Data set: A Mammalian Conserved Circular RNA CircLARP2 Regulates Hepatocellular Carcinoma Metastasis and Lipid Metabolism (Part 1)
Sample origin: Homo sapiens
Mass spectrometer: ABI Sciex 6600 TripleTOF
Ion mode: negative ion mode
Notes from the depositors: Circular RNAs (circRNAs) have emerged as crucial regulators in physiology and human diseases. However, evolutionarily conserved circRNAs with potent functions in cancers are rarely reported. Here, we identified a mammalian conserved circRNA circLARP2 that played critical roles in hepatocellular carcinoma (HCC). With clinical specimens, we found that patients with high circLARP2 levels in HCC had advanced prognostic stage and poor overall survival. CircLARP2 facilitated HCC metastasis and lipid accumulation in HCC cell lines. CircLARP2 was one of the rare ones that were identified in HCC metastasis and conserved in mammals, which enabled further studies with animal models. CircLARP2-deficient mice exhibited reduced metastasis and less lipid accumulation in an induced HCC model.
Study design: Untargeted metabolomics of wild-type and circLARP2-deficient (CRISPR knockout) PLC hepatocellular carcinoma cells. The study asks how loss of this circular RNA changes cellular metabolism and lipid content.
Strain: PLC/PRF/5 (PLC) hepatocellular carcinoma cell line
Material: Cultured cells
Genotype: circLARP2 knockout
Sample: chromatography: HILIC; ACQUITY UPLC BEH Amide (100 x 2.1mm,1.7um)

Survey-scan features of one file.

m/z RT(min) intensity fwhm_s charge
637.241 4.40 3.8e4 3 1
333.124 4.40 2.4e4 6 -
468.188 4.40 1.5e4 3 -
806.297 4.40 1.3e4 4 1
283.164 4.41 7.1e4 4 1
258.076 4.41 4.0e4 5 1
130.086 4.42 1.4e6 6 1
89.024 4.42 3.7e4 8 1
179.056 4.43 1.3e5 5 1
310.152 4.43 2.9e4 5 -
161.045 4.43 1.0e4 5 -
387.152 4.44 1.6e4 4 1
119.034 4.44 1.1e4 6 -
351.176 4.45 1.6e5 6 1
220.084 4.45 7.9e4 6 1
310.114 4.46 3.5e4 8 1
146.045 4.49 1.2e5 5 1
367.134 4.49 4.7e4 3 1
403.111 4.49 2.2e4 5 -
331.055 4.49 1.1e4 3 -
408.132 4.51 2.8e4 7 1
475.168 4.51 1.4e4 6 1
218.103 4.52 1.2e6 6 1
439.192 4.52 4.8e4 6 1
459.196 4.52 1.2e4 5 1
449.157 4.53 2.5e4 6 1
88.040 4.53 2.3e4 7 1
437.214 4.53 2.1e4 4 1
146.081 4.53 1.7e4 6 -
199.037 4.53 1.5e4 7 1
256.059 4.58 1.3e5 14 1
160.062 4.58 1.3e5 6 1
116.035 4.59 1.6e4 5 1
335.049 4.61 1.5e4 8 1
148.043 4.62 1.0e5 8 1
369.133 4.62 7.9e4 6 1
335.053 4.62 1.5e4 8 1
319.076 4.62 1.1e4 8 1
217.003 4.70 1.0e4 22 -
61.988 4.71 1.7e4 11 -
128.035 4.73 1.9e5 7 1
381.151 4.75 5.2e4 6 1
343.109 4.75 4.1e4 5 1
179.056 4.75 2.2e4 3 -
340.122 4.75 1.2e4 3 -
359.085 4.76 1.4e5 3 1
347.068 4.76 1.0e5 3 1
160.061 4.76 7.7e4 3 -
329.112 4.76 2.6e4 3 -
335.052 4.76 1.6e4 3 1
242.064 4.76 1.2e4 3 -
258.039 4.77 5.9e4 3 -
60.017 4.78 2.4e4 71 -
246.021 4.78 1.8e4 4 1
453.991 4.79 1.1e4 5 -
686.812 4.81 1.0e4 10 -
450.921 4.85 2.6e5 8 1
550.899 4.85 3.9e4 9 -
844.831 4.85 1.9e4 7 1
940.814 4.85 1.7e4 8 -
647.881 4.85 1.6e4 8 -
942.809 4.85 1.3e4 7 -
1038.789 4.85 1.2e4 7 1
352.944 4.86 5.5e5 8 1
254.968 4.86 2.2e5 9 1
356.945 4.86 1.0e4 9 1
156.991 4.87 1.2e6 11 1
744.855 4.87 5.4e4 8 1
548.901 4.88 1.1e5 8 1
646.877 4.88 9.8e4 8 -
452.919 4.88 7.0e4 8 1
648.875 4.88 4.5e4 8 1
842.833 4.88 3.7e4 7 -
609.936 4.88 3.2e4 3 1
703.937 4.88 2.8e4 7 1
605.956 4.88 2.6e4 6 1
707.910 4.88 2.0e4 6 1
805.883 4.88 1.2e4 5 1
315.999 4.89 6.2e4 7 1
413.974 4.89 6.2e4 7 1
511.954 4.89 6.0e4 6 1
507.979 4.89 4.7e4 7 1
312.025 4.89 3.0e4 7 1
801.911 4.89 1.7e4 7 -
163.040 4.89 1.1e4 9 -
278.043 4.90 8.8e4 7 1
335.100 4.90 2.3e4 6 1
437.054 4.90 1.3e4 5 1
376.020 4.90 1.3e4 7 -
116.071 4.91 2.2e5 7 1
214.048 4.91 2.0e5 7 1
180.066 4.91 1.7e5 8 -
218.023 4.91 1.1e5 8 1
410.003 4.91 8.1e4 7 1
471.031 4.91 1.1e4 6 1
271.105 4.92 4.0e4 5 1
181.071 4.94 8.9e4 13 1
336.970 4.96 8.4e4 3 -
434.946 4.96 4.5e4 3 -
394.028 4.96 1.6e4 3 -
338.967 4.96 1.5e4 4 -
630.905 4.96 1.3e4 3 -
296.050 4.96 1.2e4 3 -
398.002 4.96 1.1e4 4 -
495.977 4.96 1.1e4 3 1
198.074 4.97 1.1e5 5 1
238.993 4.97 8.5e4 3 -
418.974 4.97 4.8e4 3 1
300.025 4.97 2.5e4 5 -
124.007 4.97 1.9e4 6 -
516.952 4.97 1.7e4 2 -
382.030 4.97 1.5e4 5 -
378.054 4.97 1.4e4 3 -
614.930 4.97 1.1e4 2 -
320.997 4.98 1.3e5 3 1
263.097 4.98 2.1e4 5 -
598.953 4.98 2.0e4 2 -
680.956 4.98 1.8e4 3 -
402.998 4.99 1.1e5 4 1
582.980 4.99 3.5e4 5 1
664.984 4.99 3.4e4 3 1
500.976 4.99 2.9e4 4 -
746.988 4.99 2.6e4 3 -
280.077 4.99 2.0e4 5 -
284.052 4.99 2.0e4 7 -
233.086 4.99 1.5e4 7 -
202.049 4.99 1.2e4 5 -
762.963 4.99 1.2e4 3 -
485.004 5.00 7.0e4 5 1
444.085 5.00 3.3e4 7 1
362.083 5.00 3.3e4 5 -
262.067 5.00 2.3e4 7 -
448.056 5.00 1.9e4 4 1
366.053 5.00 1.9e4 6 1
530.063 5.00 1.6e4 5 1
568.016 5.00 1.5e4 5 -
828.993 5.00 1.4e4 3 1
649.007 5.01 1.1e5 3 1
567.006 5.01 1.0e5 4 -
731.014 5.01 8.3e4 3 1
362.077 5.01 3.5e4 7 -
530.056 5.01 1.3e4 9 1
569.010 5.01 1.2e4 5 -
612.069 5.01 1.2e4 5 1
813.017 5.02 4.6e4 5 1
895.019 5.02 2.8e4 5 1
977.023 5.02 2.0e4 5 1
179.055 5.02 1.7e4 6 -
1059.032 5.02 1.4e4 6 1
690.097 5.02 1.3e4 5 1
1141.024 5.02 1.1e4 6 1
526.091 5.03 1.8e4 5 1
608.090 5.03 1.7e4 7 1
690.087 5.03 1.3e4 8 1
772.093 5.03 1.0e4 8 -
225.028 5.04 1.4e4 3 -
307.027 5.06 4.0e4 7 -
196.059 5.07 1.3e5 6 1
442.069 5.07 1.1e5 6 1
688.079 5.07 8.4e4 5 1
770.085 5.07 7.3e4 5 1
852.087 5.07 4.2e4 5 1
934.088 5.07 2.9e4 5 1
1098.096 5.07 1.3e4 6 1
360.064 5.08 9.0e4 6 -
606.073 5.08 8.7e4 5 1
524.070 5.08 8.1e4 6 -
278.061 5.08 4.1e4 5 1
114.056 5.09 2.5e4 6 -
1016.089 5.09 1.9e4 6 1
903.017 5.09 1.5e4 5 -
636.040 5.12 1.1e4 5 -
866.066 5.14 5.1e4 5 1
1030.073 5.14 2.2e4 5 -
1112.080 5.14 1.2e4 5 1
1194.084 5.14 1.2e4 5 -
210.038 5.15 2.7e5 3 1
128.035 5.15 1.5e5 3 1
456.047 5.15 1.4e5 4 1
620.057 5.15 1.1e5 5 1
538.050 5.15 1.0e5 3 -
702.052 5.15 9.5e4 4 1
784.061 5.15 7.7e4 4 1
292.042 5.15 6.2e4 4 1
560.033 5.15 5.8e4 4 1
478.030 5.15 5.6e4 4 1
642.038 5.15 5.3e4 3 1
724.042 5.15 4.0e4 4 1
948.072 5.15 3.3e4 5 1
314.024 5.15 3.1e4 4 -
806.046 5.15 3.0e4 3 1
279.058 5.15 2.0e4 4 -
888.050 5.15 1.8e4 4 1
970.049 5.15 1.5e4 4 1
1052.057 5.15 1.3e4 5 1
1194.066 5.15 1.0e4 5 1
374.045 5.16 9.7e4 4 1
948.059 5.16 2.1e4 4 1
225.028 5.17 1.4e4 5 -
469.029 5.18 2.2e6 19 1
385.815 5.18 1.2e4 12 1
387.025 5.20 3.0e6 21 1
716.045 5.20 2.7e5 16 1
306.026 5.20 2.1e5 22 1
799.048 5.20 4.3e4 14 -
1002.557 5.20 1.8e4 13 -
1127.063 5.21 1.2e4 16 -
961.051 5.22 3.5e5 14 -
963.056 5.22 2.4e4 16 1
985.018 5.23 3.4e4 9 -
1067.017 5.23 3.3e4 16 -
879.552 5.23 1.1e4 5 -
1166.564 5.24 1.7e4 10 2
305.023 5.25 3.7e6 22 -
551.032 5.25 2.3e6 18 1
633.036 5.25 2.1e6 17 1
715.039 5.25 1.7e6 16 -
1043.052 5.25 2.4e5 14 1
1084.059 5.25 4.0e4 11 -
1002.052 5.25 3.7e4 11 -
920.051 5.25 3.0e4 9 2
140.582 5.25 1.5e4 25 -
718.046 5.25 1.2e4 18 -
1125.059 5.26 1.5e5 14 1
389.029 5.26 5.7e4 23 -
1166.062 5.26 2.8e4 10 1
1084.558 5.26 2.3e4 9 -
1043.559 5.26 2.2e4 11 -
1125.560 5.26 2.1e4 13 2
1068.013 5.26 1.2e4 7 -
467.558 5.26 1.0e4 12 -
797.044 5.26 8.3e5 16 1
879.047 5.26 5.1e5 14 1
962.056 5.26 7.9e4 15 -
961.553 5.26 2.0e4 11 1
304.071 5.26 1.5e4 18 -
223.020 5.27 1.2e6 23 1
141.017 5.31 2.3e6 29 1
1149.018 5.31 2.3e4 16 1
143.019 5.34 1.8e4 5 -
225.025 5.34 1.5e4 8 -
903.007 5.35 4.0e4 18 1
985.010 5.35 3.5e4 18 1
821.006 5.37 4.5e4 18 -
656.998 5.40 3.6e4 14 -
739.001 5.41 4.2e4 18 -
822.009 5.41 1.2e4 18 -
263.014 5.42 1.9e4 13 -
427.019 5.42 1.5e4 13 -
345.017 5.43 2.6e4 12 -
492.991 5.43 1.5e4 16 1
509.021 5.43 1.1e4 13 -
649.006 5.43 1.0e4 6 -
410.988 5.45 2.9e4 9 -
574.994 5.45 2.8e4 13 -
328.983 5.45 1.1e4 11 1
416.053 5.52 5.3e4 3 -
498.057 5.52 3.2e4 2 -
580.061 5.52 2.5e4 3 -
60.017 5.52 2.1e4 121 -
170.043 5.53 1.7e5 3 1
363.077 5.53 5.1e4 2 -
474.106 5.53 4.9e4 2 -
252.048 5.53 3.1e4 3 -
212.054 5.53 1.2e4 3 -
609.087 5.53 1.1e4 3 -
503.131 5.54 8.0e4 2 1
614.163 5.54 3.5e4 3 1
281.074 5.54 2.4e4 3 -
725.191 5.54 1.6e4 2 1
754.222 5.54 1.2e4 3 -
199.070 5.56 8.2e5 3 -
211.001 5.56 6.7e4 4 1
310.100 5.56 5.6e4 3 -
392.105 5.56 3.2e4 5 -
422.131 5.56 2.1e4 3 -
463.143 5.56 1.9e4 4 -
574.173 5.56 1.3e4 4 1
311.097 5.58 7.3e4 5 1
400.146 5.58 5.7e4 5 1
161.045 5.58 3.2e4 5 1
88.040 5.59 4.7e5 6 1
241.090 5.59 2.4e5 5 1
442.166 5.60 1.2e5 5 1
265.104 5.60 1.6e4 6 -
288.080 5.60 1.3e4 6 -
283.113 5.61 6.0e5 4 1
130.060 5.61 7.1e4 5 1
436.164 5.61 2.9e4 5 1
212.064 5.62 1.7e4 7 1
152.044 5.62 1.3e4 6 -
302.097 5.62 1.1e4 4 -
135.029 5.66 2.2e4 10 1
229.080 5.68 1.6e4 4 -
239.078 5.69 4.1e4 4 1
271.103 5.69 3.2e4 4 1
271.101 5.70 1.6e4 4 1
259.091 5.73 7.1e5 8 -
200.053 5.73 2.5e4 8 -
473.198 5.73 1.2e4 4 1
400.132 5.74 2.8e4 6 1
541.171 5.74 1.2e4 6 1
118.050 5.75 6.2e5 14 1
430.156 5.75 3.5e5 6 1
260.094 5.76 3.7e4 12 -
595.144 5.76 2.5e4 4 1
161.046 5.76 1.1e4 6 1
311.096 5.77 2.0e4 6 1
173.093 5.81 2.7e4 7 1
245.043 5.82 8.2e5 3 1
386.083 5.82 4.5e4 4 1
152.996 5.82 1.1e4 4 -
896.487 5.84 2.5e4 5 1
74.024 5.87 3.4e5 9 1
215.065 5.87 2.2e4 7 -
155.046 5.88 1.4e4 15 -
290.088 5.88 1.4e4 20 1
203.028 5.90 1.0e4 15 -
217.119 5.93 1.1e4 5 -
61.988 5.97 1.6e4 23 -
501.193 5.98 2.2e4 5 1
195.050 5.99 1.3e5 14 1
418.112 5.99 1.2e4 3 1
392.167 6.11 2.9e4 4 1
277.086 6.17 1.9e4 5 1
1054.557 6.17 1.1e4 4 1
245.076 6.21 3.7e4 5 1
231.060 6.21 2.2e4 4 1
361.139 6.22 3.5e4 5 1
245.074 6.22 3.0e4 8 1
375.154 6.22 2.5e4 6 1
242.079 6.23 4.9e5 5 1
316.116 6.23 2.3e5 5 1
375.151 6.23 2.6e4 7 1
171.006 6.23 2.5e4 6 1
78.958 6.23 1.8e4 6 -
256.095 6.23 1.3e4 6 1
428.108 6.23 1.3e4 4 1
197.021 6.23 1.3e4 6 -
433.192 6.24 1.1e4 4 1
145.013 6.25 1.2e4 5 1
571.130 6.25 1.1e4 5 1
101.024 6.25 1.0e4 6 1
247.039 6.30 4.8e4 5 1
183.041 6.30 2.2e4 9 1
169.062 6.30 1.0e4 9 -
422.177 6.33 3.9e4 3 1
378.153 6.33 3.3e4 4 1
308.098 6.33 1.7e4 8 -
367.105 6.34 1.6e5 5 1
309.110 6.34 1.3e4 4 -
339.085 6.35 3.4e4 5 1
366.108 6.35 3.2e4 5 -
131.082 6.35 2.9e4 5 1
61.989 6.35 1.8e4 9 1
383.114 6.35 1.7e4 8 1
104.035 6.35 1.6e4 5 -
174.088 6.35 1.3e4 5 -
534.243 6.35 1.2e4 3 1
164.038 6.35 1.1e4 5 -
179.056 6.36 1.1e6 5 1
161.045 6.36 9.4e4 5 1
177.041 6.36 1.2e4 5 1
154.062 6.37 1.5e5 5 1
239.077 6.37 1.2e5 5 1
359.122 6.37 2.5e4 4 1
182.024 6.37 1.7e4 4 -
240.083 6.38 1.0e4 8 -
214.049 6.41 1.9e6 3 1
78.959 6.41 4.0e4 5 -
152.996 6.41 2.5e4 5 -
451.086 6.42 2.3e5 5 1
140.011 6.42 3.3e4 5 -
925.169 6.43 2.8e4 4 1
688.123 6.44 2.9e4 5 1
218.068 6.44 2.4e4 3 1
556.166 6.45 2.6e4 7 1
391.099 6.47 2.8e4 5 1
117.019 6.48 7.3e4 4 1
73.029 6.48 2.2e4 5 -
408.162 6.48 2.1e4 7 1
433.193 6.48 1.2e4 5 -
634.072 6.52 2.3e4 3 1
154.062 6.54 1.7e5 10 -
131.034 6.54 1.1e4 3 1
331.113 6.55 4.8e4 8 1
188.056 6.60 2.9e5 4 1
170.046 6.60 2.9e4 4 1
144.066 6.60 1.8e4 4 1
128.035 6.65 1.4e5 5 1
445.157 6.65 4.1e4 3 1
315.079 6.65 2.9e4 7 -
146.045 6.67 5.5e5 5 1
102.056 6.67 6.4e4 5 1
315.083 6.67 2.6e4 5 -
343.076 6.68 2.3e4 5 1
174.040 6.69 1.8e6 4 1
130.051 6.69 1.3e5 4 1
114.019 6.69 5.9e4 4 1
88.040 6.69 5.2e4 5 1
